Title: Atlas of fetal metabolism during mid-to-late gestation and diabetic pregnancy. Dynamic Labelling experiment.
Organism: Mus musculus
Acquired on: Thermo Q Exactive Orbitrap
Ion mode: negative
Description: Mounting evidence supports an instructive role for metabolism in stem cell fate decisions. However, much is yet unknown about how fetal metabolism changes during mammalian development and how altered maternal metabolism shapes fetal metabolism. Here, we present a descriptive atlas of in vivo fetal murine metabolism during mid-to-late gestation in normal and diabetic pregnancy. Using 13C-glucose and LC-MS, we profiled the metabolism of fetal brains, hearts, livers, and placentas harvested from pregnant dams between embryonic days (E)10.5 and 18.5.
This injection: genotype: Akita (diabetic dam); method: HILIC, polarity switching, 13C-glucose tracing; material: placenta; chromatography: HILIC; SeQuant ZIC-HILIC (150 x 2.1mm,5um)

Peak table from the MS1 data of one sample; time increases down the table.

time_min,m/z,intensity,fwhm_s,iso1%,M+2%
6.94,152.5331,1.5e5,12,-,-
6.94,381.9867,1.3e5,12,-,-
6.94,366.0125,1.1e5,12,-,-
6.94,110.0068,1.1e5,22,-,-
6.94,359.1184,1.0e5,31,-,-
6.94,145.0509,9.7e4,25,-,-
6.94,168.9895,7.9e4,34,-,-
6.94,158.9687,7.5e4,28,-,-
6.94,123.0469,7.2e4,34,-,-
6.94,143.0447,5.4e4,24,-,-
6.94,122.0344,4.9e4,56,-,-
6.94,126.9789,4.8e4,31,-,-
6.94,141.0906,3.2e4,37,-,-
6.94,113.0593,3.2e4,31,-,-
6.94,217.0108,2.9e4,28,-,-
7.00,223.0489,1.5e5,28,-,-
7.00,141.0155,6.4e4,31,-,-
7.00,420.1165,5.5e4,12,-,-
7.00,182.0648,5.2e4,31,-,-
7.00,86.9685,3.9e4,28,-,-
7.00,383.0991,3.0e4,22,-,-
7.05,471.1034,1.9e5,12,-,-
7.05,299.0971,1.2e5,18,-,-
7.05,632.2022,8.4e4,25,-,-
7.05,146.0348,5.6e4,28,-,-
7.05,330.1408,4.6e4,22,-,-
7.05,100.0390,4.6e4,34,-,-
7.05,198.9998,3.4e4,25,-,-
7.10,315.0700,2.0e5,12,-,-
7.10,298.1123,1.8e5,12,-,-
7.10,104.0613,1.6e5,15,-,-
7.10,314.0862,1.6e5,12,-,-
7.10,181.0257,1.5e5,15,-,-
7.10,331.1258,1.2e5,15,-,-
7.10,316.1153,1.2e5,15,-,-
7.10,436.1572,1.0e5,15,-,-
7.10,428.1073,9.9e4,12,-,-
7.10,147.0414,9.5e4,22,-,-
7.10,124.9995,9.3e4,12,-,-
7.10,842.1618,7.6e4,22,-,-
7.10,335.0737,7.5e4,15,-,-
7.10,337.0521,7.2e4,15,-,-
7.10,185.0554,6.4e4,18,-,-
7.10,125.0224,6.2e4,28,-,-
7.10,218.0417,5.6e4,25,-,-
7.10,410.0974,5.4e4,31,-,-
7.10,88.0414,5.1e4,27,-,-
7.10,234.9769,4.9e4,12,-,-
7.10,184.0715,3.8e4,31,-,-
7.10,238.1074,3.8e4,115,-,-
7.15,485.1822,1.9e5,12,-,-
7.15,260.0225,1.9e5,12,-,-
7.15,74.0224,1.8e5,34,-,-
7.15,302.1000,1.5e5,15,-,-
7.15,378.1479,1.5e5,21,-,-
7.15,296.0369,1.5e5,31,-,-
7.15,131.0333,1.4e5,50,-,-
7.15,212.0641,1.4e5,15,-,-
7.15,224.0640,1.3e5,15,-,-
7.15,365.1340,1.3e5,24,-,-
7.15,95.0124,1.3e5,34,-,-
7.15,240.0381,1.2e5,15,-,-
7.15,247.0924,1.0e5,25,-,-
7.15,341.1485,8.6e4,15,-,-
7.15,261.0719,8.1e4,18,-,-
7.15,625.1581,7.6e4,18,-,-
7.15,228.0380,7.4e4,12,-,-
7.15,153.0154,6.7e4,28,-,-
7.15,72.0077,6.5e4,37,-,-
7.15,346.1261,6.3e4,12,-,-
7.15,208.0094,6.0e4,12,-,-
7.15,219.0027,5.2e4,15,-,-
7.15,90.0174,5.2e4,34,-,-
7.15,407.0940,4.5e4,21,-,-
7.15,243.0482,4.4e4,12,-,-
7.15,207.0027,4.4e4,12,-,-
7.15,97.0280,3.8e4,46,-,-
7.15,336.0588,3.1e4,22,-,-
7.20,99.0073,2.1e5,34,-,-
7.20,124.0085,1.7e5,15,-,-
7.20,457.1671,1.6e5,24,-,-
7.20,209.0291,1.6e5,18,-,-
7.20,290.1179,1.6e5,15,-,-
7.20,547.1666,1.4e5,21,49,-
7.20,206.9623,1.4e5,18,-,-
7.20,291.0479,1.4e5,12,-,-
7.20,553.1867,1.2e5,15,-,-
7.20,167.0641,1.2e5,34,-,-
7.20,224.9731,1.1e5,15,-,-
7.20,442.1655,1.0e5,15,-,-
7.20,217.0818,1.0e5,18,-,-
7.20,349.1603,8.9e4,34,-,-
7.20,401.0740,8.7e4,28,-,-
7.20,96.9977,7.5e4,12,-,-
7.20,126.0159,6.4e4,15,-,-
7.20,137.9878,6.2e4,15,-,-
7.20,289.0490,6.1e4,15,-,-
7.20,126.0135,5.8e4,15,-,-
7.20,282.0324,5.0e4,18,-,-
7.20,141.0113,4.7e4,15,-,-
